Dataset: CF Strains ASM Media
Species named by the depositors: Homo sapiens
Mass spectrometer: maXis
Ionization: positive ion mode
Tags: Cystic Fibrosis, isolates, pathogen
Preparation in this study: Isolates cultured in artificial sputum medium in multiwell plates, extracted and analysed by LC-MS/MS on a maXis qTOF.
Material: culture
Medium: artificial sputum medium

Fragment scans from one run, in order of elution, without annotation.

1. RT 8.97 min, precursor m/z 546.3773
546.376;100 / 434.252;38 / 322.125;27 / 435.258;26 / 286.185;25 / 432.243;23 / 490.350;20 / 251.114;20 / 287.217;20 / 544.418;19 / 145.008;18 / 189.124;17 / 236.128;17 / 304.152;17 / 179.077;17 / 244.094;17 / 207.062;17 / 235.204;17

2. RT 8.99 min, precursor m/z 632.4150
632.414;100 / 572.391;47 / 520.285;24 / 573.390;23 / 460.273;17 / 630.404;13 / 461.272;12 / 251.094;11 / 324.259;9 / 97.103;9 / 135.048;9 / 269.098;9 / 521.302;8 / 365.361;8 / 231.194;8 / 233.084;8 / 249.075;8 / 254.108;8

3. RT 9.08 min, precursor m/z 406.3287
78.044;100 / 95.087;96 / 151.110;91 / 123.115;81 / 183.091;79 / 349.183;79 / 172.151;75 / 184.074;75 / 195.091;75 / 183.040;73 / 182.086;71 / 264.281;69 / 105.072;67 / 389.392;64 / 315.132;63 / 360.334;60 / 194.072;57 / 266.175;57

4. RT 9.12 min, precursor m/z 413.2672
260.165;100 / 159.070;20 / 156.104;17 / 261.169;17 / 151.154;12 / 184.070;12 / 166.130;12 / 202.122;11 / 371.228;11 / 116.963;11 / 357.369;11 / 189.168;10 / 137.128;10 / 285.294;10 / 288.196;9 / 411.366;9 / 162.057;8 / 394.315;8

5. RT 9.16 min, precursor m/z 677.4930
663.452;100 / 175.132;50 / 664.452;35 / 108.090;32 / 551.337;29 / 233.176;27 / 117.091;24 / 251.179;23 / 537.486;20 / 677.499;20 / 309.231;18 / 607.391;17 / 608.392;17 / 312.003;14 / 393.340;14 / 138.114;14 / 485.376;14 / 496.975;13

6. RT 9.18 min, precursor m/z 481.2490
481.253;100 / 366.197;18 / 175.147;18 / 114.004;18 / 240.267;15 / 289.685;15 / 349.264;15 / 323.272;15 / 479.368;14 / 254.107;14 / 231.073;14 / 211.074;14 / 205.204;13 / 228.229;13 / 381.332;13 / 125.097;13 / 295.151;13 / 213.083;13

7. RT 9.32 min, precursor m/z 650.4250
264.270;100 / 288.195;31 / 282.278;29 / 265.275;25 / 135.121;21 / 591.414;16 / 590.415;16 / 252.272;16 / 286.185;16 / 647.440;15 / 386.205;12 / 206.079;12 / 253.273;12 / 574.425;12 / 635.619;12 / 155.151;11 / 267.173;11 / 323.152;11

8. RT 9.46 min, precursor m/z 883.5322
883.534;100 / 581.233;16 / 527.284;15 / 283.018;14 / 276.158;14 / 416.179;13 / 184.073;13 / 162.079;12 / 603.525;12 / 414.371;11 / 473.247;11 / 339.291;11 / 259.123;11 / 288.198;11 / 345.201;10 / 579.372;10 / 379.226;10 / 274.186;10

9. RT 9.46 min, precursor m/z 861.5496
471.239;100 / 527.302;86 / 415.177;85 / 619.284;30 / 184.078;28 / 472.246;27 / 528.302;26 / 415.227;25 / 675.349;24 / 731.415;24 / 581.239;21 / 416.179;20 / 564.232;17 / 583.251;16 / 693.346;16 / 732.426;15 / 676.364;15 / 603.532;13

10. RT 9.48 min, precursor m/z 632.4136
632.415;100 / 308.151;33 / 572.393;32 / 264.267;29 / 630.399;23 / 576.359;20 / 293.175;18 / 460.320;17 / 570.384;15 / 211.097;13 / 521.292;13 / 575.364;13 / 380.213;13 / 310.176;12 / 460.266;12 / 147.069;11 / 262.149;11 / 621.712;11

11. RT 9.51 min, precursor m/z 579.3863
579.385;100 / 577.374;61 / 265.274;16 / 264.276;12 / 297.132;11 / 467.268;11 / 576.459;11 / 571.927;10 / 540.404;10 / 518.560;10 / 301.147;9 / 295.154;9 / 463.691;9 / 319.228;9 / 520.498;9 / 576.385;9 / 109.104;8 / 335.185;8

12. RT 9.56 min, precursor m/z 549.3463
264.270;100 / 317.168;44 / 489.316;38 / 282.282;31 / 408.276;30 / 407.274;30 / 547.379;27 / 183.066;27 / 377.194;26 / 252.267;26 / 265.281;20 / 278.286;20 / 165.054;18 / 546.403;18 / 379.241;17 / 137.060;16 / 546.371;15 / 284.693;15

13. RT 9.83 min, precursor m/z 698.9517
698.954;100 / 184.075;55 / 258.162;35 / 203.128;35 / 87.044;34 / 200.122;34 / 229.143;28 / 235.161;28 / 145.087;18 / 261.171;18 / 131.115;18 / 413.258;18 / 233.178;16 / 195.203;16 / 204.133;16 / 287.187;16 / 371.243;16 / 131.069;15

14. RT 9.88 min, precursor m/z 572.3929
572.395;100 / 513.383;35 / 400.245;26 / 401.251;24 / 460.270;23 / 266.143;21 / 457.305;20 / 202.124;20 / 177.092;19 / 458.322;18 / 461.302;18 / 109.071;17 / 462.277;17 / 251.122;17 / 256.786;17 / 569.442;17 / 191.108;16 / 101.058;16

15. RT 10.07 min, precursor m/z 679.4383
679.440;100 / 239.093;84 / 677.422;60 / 87.045;32 / 619.411;23 / 608.421;23 / 287.157;20 / 323.122;20 / 465.330;19 / 311.154;18 / 255.095;17 / 237.080;17 / 251.097;17 / 257.109;17 / 267.724;17 / 140.090;16 / 166.099;16 / 313.162;16

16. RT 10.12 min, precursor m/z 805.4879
415.176;100 / 471.237;88 / 527.302;68 / 184.075;37 / 528.306;31 / 563.225;23 / 416.181;19 / 675.355;16 / 175.133;15 / 619.288;14 / 564.229;14 / 731.425;12 / 581.239;12 / 529.307;11 / 620.297;10 / 157.118;9 / 732.404;9 / 233.179;8

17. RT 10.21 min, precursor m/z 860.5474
860.551;100 / 856.570;21 / 415.178;16 / 637.302;16 / 675.625;16 / 361.192;16 / 858.534;15 / 261.168;13 / 738.499;12 / 264.999;11 / 680.625;11 / 857.579;11 / 288.175;11 / 184.076;10 / 299.284;10 / 225.018;10 / 550.493;10 / 197.091;10

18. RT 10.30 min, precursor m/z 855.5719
855.567;100 / 851.690;30 / 260.164;27 / 852.539;27 / 853.679;26 / 295.087;25 / 407.234;23 / 853.591;23 / 852.652;23 / 577.513;22 / 359.266;21 / 262.945;21 / 226.126;20 / 687.616;20 / 291.203;20 / 415.220;20 / 117.096;19 / 283.032;19

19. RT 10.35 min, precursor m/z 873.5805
873.574;100 / 814.553;38 / 184.078;26 / 870.725;25 / 175.134;23 / 813.555;21 / 809.557;19 / 131.044;18 / 117.094;17 / 200.125;17 / 379.245;16 / 124.092;16 / 329.185;16 / 158.115;15 / 356.276;15 / 760.489;15 / 870.585;15 / 351.158;15

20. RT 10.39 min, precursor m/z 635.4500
635.451;100 / 264.271;76 / 633.433;71 / 265.270;29 / 252.276;26 / 521.316;20 / 419.233;16 / 181.197;15 / 207.134;15 / 193.123;14 / 223.066;14 / 262.255;14 / 633.520;14 / 317.235;14 / 499.278;14 / 505.404;14 / 545.360;14 / 632.393;14

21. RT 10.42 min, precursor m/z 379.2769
379.276;100 / 169.076;39 / 361.262;19 / 193.074;14 / 199.976;13 / 206.085;13 / 322.140;13 / 220.098;12 / 265.274;11 / 107.083;11 / 153.130;11 / 221.108;11 / 184.073;11 / 183.062;11 / 281.119;11 / 156.139;10 / 264.258;10 / 322.217;10

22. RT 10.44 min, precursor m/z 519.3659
519.365;100 / 363.172;39 / 251.048;36 / 307.109;29 / 517.331;27 / 459.412;25 / 407.245;24 / 260.164;22 / 155.015;16 / 308.117;16 / 190.905;16 / 516.360;16 / 295.116;15 / 517.560;15 / 181.092;13 / 389.325;13 / 475.346;13 / 269.849;13

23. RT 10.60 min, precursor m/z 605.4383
605.440;100 / 603.417;33 / 435.311;26 / 391.283;25 / 408.287;21 / 436.321;17 / 407.280;16 / 249.119;12 / 310.260;12 / 131.078;11 / 332.210;11 / 177.126;11 / 146.031;10 / 125.099;10 / 190.057;10 / 237.144;9 / 418.272;9 / 173.080;9

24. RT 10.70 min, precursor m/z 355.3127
355.313;100 / 159.093;22 / 158.086;12 / 171.097;10 / 265.277;6 / 192.000;5 / 296.191;5 / 159.070;4 / 160.191;4 / 186.100;4 / 242.250;4 / 131.069;4 / 322.169;4 / 172.075;4 / 190.077;4 / 144.064;3 / 295.196;3 / 163.194;3

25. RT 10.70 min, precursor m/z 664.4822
664.478;100 / 264.272;60 / 252.272;31 / 552.349;30 / 662.494;29 / 440.238;19 / 553.354;19 / 212.208;18 / 493.336;18 / 509.399;17 / 282.279;16 / 142.124;15 / 380.208;15 / 492.327;14 / 95.089;13 / 156.136;13 / 660.633;13 / 195.059;13

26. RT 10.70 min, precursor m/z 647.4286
264.271;100 / 647.428;33 / 252.268;28 / 292.297;20 / 265.273;17 / 288.196;14 / 399.273;13 / 315.277;12 / 378.340;12 / 229.134;12 / 264.230;12 / 509.502;12 / 539.468;12 / 589.556;12 / 50.908;11 / 248.145;11 / 589.455;11 / 644.622;11

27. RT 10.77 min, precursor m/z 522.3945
260.166;100 / 261.167;26 / 381.334;15 / 268.173;14 / 175.129;14 / 193.123;14 / 264.129;13 / 264.303;12 / 298.349;12 / 387.167;11 / 81.074;11 / 164.112;11 / 149.028;10 / 132.111;10 / 364.297;10 / 110.076;10 / 158.963;10 / 163.824;9

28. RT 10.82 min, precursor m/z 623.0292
540.008;100 / 623.032;79 / 620.370;68 / 477.990;44 / 264.273;36 / 558.023;35 / 455.981;33 / 393.971;31 / 541.012;29 / 415.959;29 / 282.281;27 / 450.427;25 / 475.998;25 / 354.027;24 / 269.091;22 / 251.172;22 / 341.311;22 / 511.260;22

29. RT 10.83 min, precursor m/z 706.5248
706.527;100 / 184.073;76 / 185.077;31 / 594.403;30 / 260.163;26 / 563.497;21 / 595.406;21 / 260.130;15 / 482.275;15 / 306.133;15 / 704.360;13 / 200.117;12 / 436.268;12 / 703.499;11 / 465.267;10 / 370.148;10 / 380.305;10 / 596.396;10

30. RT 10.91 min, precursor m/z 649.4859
264.270;100 / 378.231;52 / 647.435;48 / 286.148;37 / 322.166;34 / 646.627;31 / 379.235;31 / 304.155;28 / 490.352;24 / 283.277;22 / 647.481;22 / 276.164;21 / 646.473;21 / 190.125;20 / 407.224;20 / 350.163;19 / 188.109;17 / 268.059;17

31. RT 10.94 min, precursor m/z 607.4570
607.457;100 / 475.317;32 / 264.268;22 / 553.398;20 / 391.284;17 / 605.419;17 / 419.310;16 / 604.516;15 / 282.273;15 / 365.008;15 / 392.293;14 / 482.159;14 / 156.134;14 / 223.212;14 / 409.292;14 / 292.232;13 / 265.249;13 / 161.134;13

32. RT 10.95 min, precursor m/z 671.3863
671.386;100 / 399.325;21 / 669.455;17 / 183.105;15 / 190.906;14 / 333.249;13 / 274.151;12 / 553.396;12 / 249.264;12 / 282.284;12 / 527.517;11 / 602.237;11 / 138.103;11 / 255.123;11 / 283.263;11 / 341.196;11 / 123.122;11 / 339.205;11

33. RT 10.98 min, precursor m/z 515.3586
515.356;100 / 131.026;14 / 380.904;12 / 349.206;12 / 512.516;11 / 207.031;11 / 498.448;11 / 315.238;11 / 135.085;11 / 215.163;10 / 260.161;10 / 212.104;10 / 208.156;10 / 172.093;10 / 257.277;10 / 258.295;9 / 202.984;9 / 345.194;9

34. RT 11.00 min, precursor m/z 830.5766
830.578;100 / 184.075;22 / 828.563;21 / 229.146;19 / 334.165;13 / 717.459;12 / 478.329;12 / 87.045;11 / 299.064;10 / 710.554;10 / 308.194;10 / 686.633;10 / 200.124;9 / 204.106;9 / 316.184;9 / 795.338;9 / 647.523;9 / 300.165;9

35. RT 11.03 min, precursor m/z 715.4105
669.405;100 / 670.407;38 / 577.514;34 / 575.511;25 / 95.089;16 / 265.247;15 / 305.145;15 / 518.501;15 / 671.396;14 / 429.285;14 / 264.165;14 / 649.430;14 / 574.379;13 / 260.167;13 / 184.074;12 / 191.186;12 / 203.128;12 / 549.369;12

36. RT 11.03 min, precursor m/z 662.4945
662.499;100 / 264.272;37 / 420.310;21 / 421.309;20 / 660.366;19 / 252.273;17 / 660.654;17 / 87.043;16 / 552.389;15 / 550.367;15 / 205.096;14 / 165.096;14 / 660.608;14 / 375.245;13 / 391.266;13 / 448.738;13 / 548.391;13 / 260.171;12

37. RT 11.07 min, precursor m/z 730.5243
730.520;100 / 391.284;35 / 239.093;23 / 294.133;21 / 728.503;19 / 727.969;18 / 237.075;17 / 590.510;15 / 477.319;14 / 589.512;12 / 727.462;12 / 277.219;11 / 310.175;11 / 239.117;11 / 293.776;11 / 87.046;10 / 215.169;10 / 209.080;10

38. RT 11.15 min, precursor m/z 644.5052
213.078;100 / 264.270;83 / 588.537;41 / 535.325;34 / 391.285;29 / 282.276;28 / 265.272;27 / 211.062;26 / 304.156;23 / 214.079;21 / 459.229;21 / 423.204;20 / 263.138;19 / 589.538;18 / 375.010;17 / 193.053;17 / 161.131;16 / 252.118;15

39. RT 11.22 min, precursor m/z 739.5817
308.150;100 / 306.136;25 / 309.155;21 / 269.100;17 / 164.010;16 / 684.526;14 / 577.508;14 / 244.132;13 / 736.446;13 / 737.479;12 / 570.386;12 / 682.513;11 / 498.276;10 / 117.119;10 / 260.167;9 / 735.665;9 / 377.304;9 / 290.143;9

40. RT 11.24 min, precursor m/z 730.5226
730.523;100 / 184.075;47 / 251.153;45 / 589.520;37 / 250.146;33 / 590.529;29 / 293.175;26 / 672.617;21 / 685.424;19 / 195.000;19 / 607.549;19 / 257.104;18 / 648.436;18 / 544.153;17 / 532.510;17 / 239.199;16 / 264.869;16 / 141.031;16

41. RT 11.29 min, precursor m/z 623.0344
623.038;100 / 620.370;55 / 605.611;51 / 621.409;41 / 620.924;36 / 621.028;34 / 60.049;33 / 264.274;30 / 231.070;29 / 453.288;27 / 211.052;26 / 619.360;26 / 236.244;26 / 365.338;26 / 415.760;25 / 363.304;24 / 487.023;24 / 603.579;24

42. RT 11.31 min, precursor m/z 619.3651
619.364;100 / 264.271;44 / 540.011;38 / 616.568;34 / 393.979;33 / 415.970;31 / 380.309;26 / 282.279;24 / 539.964;23 / 573.369;23 / 252.286;22 / 250.917;22 / 283.292;22 / 313.324;20 / 263.247;20 / 605.653;20 / 558.026;19 / 617.483;19

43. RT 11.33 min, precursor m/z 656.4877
656.491;100 / 225.076;33 / 544.362;32 / 264.124;22 / 137.134;21 / 432.259;21 / 373.235;19 / 239.180;18 / 227.779;17 / 546.381;17 / 283.292;16 / 547.399;16 / 560.772;16 / 276.164;15 / 197.079;15 / 339.222;14 / 375.243;14 / 446.723;14

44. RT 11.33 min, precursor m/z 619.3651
619.364;100 / 264.268;80 / 540.010;34 / 262.250;28 / 573.369;26 / 307.263;24 / 558.014;24 / 617.455;23 / 549.343;21 / 616.577;18 / 215.811;17 / 149.072;17 / 111.081;17 / 176.064;16 / 110.109;15 / 113.097;15 / 265.272;15 / 550.305;15

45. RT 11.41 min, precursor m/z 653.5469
264.125;100 / 282.133;40 / 192.137;28 / 225.079;28 / 280.121;17 / 264.272;16 / 265.271;16 / 545.368;14 / 282.279;14 / 243.082;13 / 283.132;13 / 133.089;12 / 591.313;12 / 264.309;12 / 500.380;12 / 168.097;11 / 594.788;11 / 177.118;11

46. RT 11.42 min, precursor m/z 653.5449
264.124;100 / 265.129;36 / 282.133;35 / 236.129;31 / 225.077;24 / 544.365;19 / 264.270;18 / 207.072;16 / 546.372;16 / 215.172;15 / 262.112;15 / 432.222;15 / 249.083;15 / 189.056;14 / 317.215;14 / 432.255;14 / 241.180;13 / 83.087;13

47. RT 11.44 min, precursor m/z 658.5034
658.503;100 / 546.378;23 / 547.383;8 / 656.488;7 / 434.249;6 / 548.386;4 / 225.076;3 / 416.242;3 / 417.237;3 / 545.375;2 / 264.123;2 / 322.125;2 / 432.241;2 / 212.953;2 / 283.143;2 / 544.353;2 / 116.081;2 / 232.177;2

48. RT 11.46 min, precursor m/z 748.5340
748.531;100 / 688.519;35 / 425.275;20 / 358.227;18 / 744.437;17 / 745.548;17 / 702.412;15 / 85.032;15 / 690.503;15 / 576.506;15 / 555.410;14 / 287.187;12 / 424.263;12 / 465.346;12 / 521.325;12 / 746.413;11 / 359.202;11 / 594.364;11

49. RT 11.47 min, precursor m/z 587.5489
587.551;100 / 262.214;21 / 289.195;19 / 133.985;19 / 278.247;18 / 404.133;18 / 259.133;18 / 403.386;17 / 264.270;16 / 264.714;16 / 585.509;16 / 105.070;15 / 266.217;15 / 584.441;15 / 273.147;15 / 584.634;15 / 442.281;14 / 569.573;14

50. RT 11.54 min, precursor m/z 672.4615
629.372;100 / 630.382;45 / 672.462;31 / 246.148;20 / 400.330;18 / 276.160;18 / 164.158;17 / 107.054;15 / 109.103;14 / 605.518;14 / 616.567;14 / 632.485;14 / 575.537;13 / 291.203;13 / 163.153;13 / 344.275;13 / 174.947;12 / 391.742;12

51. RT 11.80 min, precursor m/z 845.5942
260.167;100 / 261.171;28 / 586.426;19 / 125.918;15 / 843.594;15 / 263.125;14 / 206.136;13 / 145.899;12 / 145.089;12 / 844.037;12 / 373.667;12 / 194.030;11 / 775.029;11 / 459.314;10 / 641.494;10 / 494.288;10 / 721.467;10 / 429.284;10

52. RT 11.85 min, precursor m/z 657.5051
657.508;100 / 319.226;24 / 377.274;20 / 269.170;19 / 217.168;18 / 108.091;18 / 146.109;18 / 339.288;17 / 157.129;16 / 501.075;16 / 600.515;16 / 415.388;15 / 242.290;14 / 362.309;14 / 387.422;14 / 531.400;14 / 537.313;14 / 599.512;14

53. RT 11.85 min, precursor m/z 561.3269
561.327;100 / 559.383;50 / 559.509;37 / 515.308;31 / 559.539;29 / 558.564;21 / 264.266;20 / 377.204;15 / 272.123;15 / 311.189;14 / 516.351;13 / 158.110;13 / 310.296;13 / 179.108;12 / 489.994;12 / 287.191;12 / 303.155;12 / 457.277;12

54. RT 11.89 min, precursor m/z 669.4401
669.441;100 / 284.271;17 / 178.906;15 / 635.879;14 / 186.197;14 / 223.893;13 / 291.156;12 / 537.387;12 / 423.387;11 / 493.318;11 / 239.135;11 / 265.276;11 / 417.225;11 / 534.327;11 / 399.333;11 / 400.334;11 / 552.510;11 / 476.023;10

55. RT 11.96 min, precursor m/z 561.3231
561.325;100 / 559.380;58 / 559.516;31 / 515.316;24 / 291.233;16 / 447.239;14 / 370.385;14 / 330.846;14 / 382.332;14 / 294.178;13 / 516.328;13 / 375.148;13 / 294.325;13 / 394.038;12 / 398.402;12 / 508.733;12 / 407.159;12 / 517.925;11

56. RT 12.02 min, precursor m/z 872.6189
872.623;100 / 870.604;47 / 200.120;22 / 186.126;21 / 87.046;20 / 341.307;20 / 205.138;19 / 505.348;19 / 362.160;18 / 757.513;18 / 233.174;18 / 466.300;18 / 293.183;17 / 320.162;16 / 678.508;16 / 219.179;16 / 286.183;16 / 438.246;15

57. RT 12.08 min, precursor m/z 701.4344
184.076;100 / 701.436;66 / 353.083;16 / 150.091;15 / 481.290;13 / 501.315;12 / 639.489;12 / 699.402;12 / 189.078;12 / 109.114;12 / 365.228;12 / 312.302;12 / 508.237;11 / 605.548;11 / 698.513;11 / 219.138;11 / 302.726;11 / 359.028;11

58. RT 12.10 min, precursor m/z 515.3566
515.355;100 / 469.316;33 / 423.293;22 / 513.435;22 / 512.494;19 / 174.974;18 / 283.263;18 / 512.539;17 / 149.954;17 / 469.357;17 / 246.151;16 / 256.268;16 / 352.814;16 / 222.992;16 / 258.151;16 / 270.169;16 / 445.300;16 / 88.078;15

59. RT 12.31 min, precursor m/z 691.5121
691.511;100 / 579.389;23 / 689.497;22 / 689.434;13 / 577.372;12 / 466.255;10 / 467.259;8 / 549.486;7 / 155.147;7 / 241.073;7 / 308.292;7 / 400.939;6 / 80.948;6 / 651.498;6 / 381.265;6 / 647.425;6 / 311.287;6 / 431.326;5

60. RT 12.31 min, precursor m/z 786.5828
786.586;100 / 184.076;18 / 87.047;17 / 255.154;15 / 784.575;14 / 117.092;10 / 298.109;10 / 647.612;10 / 200.127;10 / 416.312;10 / 241.077;10 / 151.078;9 / 116.997;9 / 754.576;9 / 784.706;9 / 369.224;9 / 218.186;9 / 477.243;9

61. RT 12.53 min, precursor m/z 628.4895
560.501;100 / 561.508;34 / 571.841;11 / 195.106;10 / 559.266;10 / 562.508;10 / 115.087;10 / 231.215;10 / 80.948;9 / 264.271;9 / 569.334;8 / 477.585;8 / 560.568;8 / 582.466;8 / 82.947;8 / 583.753;8 / 626.643;8 / 243.280;7

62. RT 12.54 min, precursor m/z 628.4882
560.501;100 / 561.506;50 / 562.510;13 / 563.513;9 / 560.589;7 / 244.168;7 / 157.121;6 / 347.168;6 / 563.595;6 / 575.417;6 / 338.289;6 / 626.642;5 / 173.125;5 / 554.449;5 / 311.308;5 / 603.410;5 / 542.481;5 / 562.407;5

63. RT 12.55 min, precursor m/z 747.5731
747.570;100 / 635.460;21 / 605.540;19 / 286.244;16 / 79.092;16 / 382.153;15 / 184.074;15 / 164.010;14 / 396.987;14 / 302.214;13 / 745.557;13 / 744.543;12 / 131.035;12 / 463.344;12 / 418.248;11 / 241.065;11 / 635.527;11 / 269.254;11

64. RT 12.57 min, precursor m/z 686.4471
560.505;100 / 561.503;41 / 686.438;21 / 560.570;17 / 178.115;16 / 200.124;16 / 684.524;14 / 235.164;13 / 560.591;13 / 133.093;12 / 233.177;11 / 425.261;11 / 199.065;11 / 255.157;11 / 159.153;11 / 175.152;11 / 429.288;11 / 241.071;10

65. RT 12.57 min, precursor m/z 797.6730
260.168;100 / 261.168;32 / 560.500;27 / 561.494;21 / 793.482;17 / 98.101;13 / 206.142;11 / 124.089;11 / 198.908;11 / 258.167;10 / 434.418;10 / 629.054;10 / 295.089;10 / 590.457;10 / 319.213;9 / 684.404;9 / 794.704;9 / 327.175;9

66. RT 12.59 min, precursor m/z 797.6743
260.165;100 / 261.171;42 / 560.505;11 / 562.504;10 / 561.499;10 / 185.143;10 / 260.211;9 / 262.180;9 / 109.106;9 / 476.329;9 / 288.218;8 / 137.134;8 / 277.205;8 / 794.486;8 / 260.914;8 / 176.071;8 / 57.000;7 / 795.534;7

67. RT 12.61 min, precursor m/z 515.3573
515.355;100 / 256.264;36 / 246.144;17 / 334.682;17 / 107.091;16 / 274.278;15 / 283.264;15 / 336.813;14 / 271.110;14 / 318.794;14 / 45.934;13 / 264.270;13 / 90.978;13 / 513.405;13 / 174.015;12 / 268.296;12 / 473.770;12 / 513.522;12

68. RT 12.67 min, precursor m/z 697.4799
560.505;100 / 561.502;39 / 325.202;28 / 87.049;24 / 695.620;20 / 261.176;17 / 260.170;16 / 560.222;15 / 177.110;15 / 494.554;14 / 412.193;14 / 279.235;13 / 380.318;13 / 117.092;13 / 173.133;13 / 311.302;12 / 417.236;12 / 517.221;12

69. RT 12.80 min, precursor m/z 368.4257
368.427;100 / 324.328;19 / 329.791;11 / 188.072;10 / 153.169;10 / 183.190;10 / 202.088;9 / 366.372;9 / 325.322;8 / 184.076;8 / 175.068;8 / 204.234;7 / 219.209;7 / 312.192;6 / 366.319;6 / 366.254;5

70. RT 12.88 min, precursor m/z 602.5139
602.519;100 / 537.402;20 / 543.509;18 / 157.127;15 / 177.118;15 / 184.892;13 / 280.280;13 / 262.945;12 / 465.359;12 / 473.295;12 / 322.291;12 / 264.259;11 / 524.963;11 / 205.136;10 / 306.971;10 / 457.281;10 / 600.369;10 / 271.111;9

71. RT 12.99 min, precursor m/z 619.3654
619.360;100 / 240.969;26 / 617.575;26 / 617.618;26 / 123.044;25 / 616.583;25 / 573.350;24 / 249.194;23 / 332.931;21 / 473.440;21 / 459.419;21 / 342.763;19 / 349.966;19 / 413.983;19 / 210.104;19 / 617.497;17 / 397.220;16 / 561.505;15

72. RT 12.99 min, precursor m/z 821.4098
685.433;100 / 686.440;25 / 200.118;16 / 255.230;14 / 158.966;14 / 417.244;14 / 611.906;13 / 685.022;12 / 687.442;11 / 184.076;11 / 255.160;11 / 154.105;11 / 328.171;11 / 551.069;11 / 233.177;11 / 158.127;10 / 162.058;10 / 632.507;10

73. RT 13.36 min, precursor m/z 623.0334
540.008;100 / 623.034;49 / 477.995;41 / 415.983;25 / 393.973;22 / 558.021;22 / 476.010;20 / 351.965;18 / 455.990;17 / 204.974;15 / 457.983;15 / 298.947;14 / 51.023;13 / 174.879;13 / 253.288;13 / 307.016;13 / 477.004;13 / 543.556;12

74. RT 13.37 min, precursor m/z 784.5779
184.076;100 / 633.150;13 / 233.163;13 / 339.167;11 / 689.627;11 / 185.073;11 / 424.050;11 / 781.547;11 / 383.021;11 / 550.670;11 / 583.649;11 / 119.090;10 / 168.066;10 / 371.198;10 / 185.093;10 / 310.951;10 / 722.463;9 / 235.835;9

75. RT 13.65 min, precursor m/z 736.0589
644.011;100 / 645.016;22 / 575.484;11 / 646.012;11 / 544.627;11 / 190.209;11 / 249.157;11 / 451.813;11 / 538.525;10 / 596.633;10 / 556.779;10 / 632.669;10 / 637.945;10 / 416.372;9 / 644.267;9 / 555.316;9 / 609.982;9 / 617.689;9

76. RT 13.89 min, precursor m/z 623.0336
540.007;100 / 623.032;68 / 558.017;48 / 477.992;23 / 455.984;22 / 415.977;19 / 393.972;18 / 475.998;16 / 311.949;13 / 541.016;13 / 331.957;11 / 413.980;11 / 494.003;10 / 391.976;10 / 333.944;9 / 411.976;9 / 478.997;9 / 559.024;8
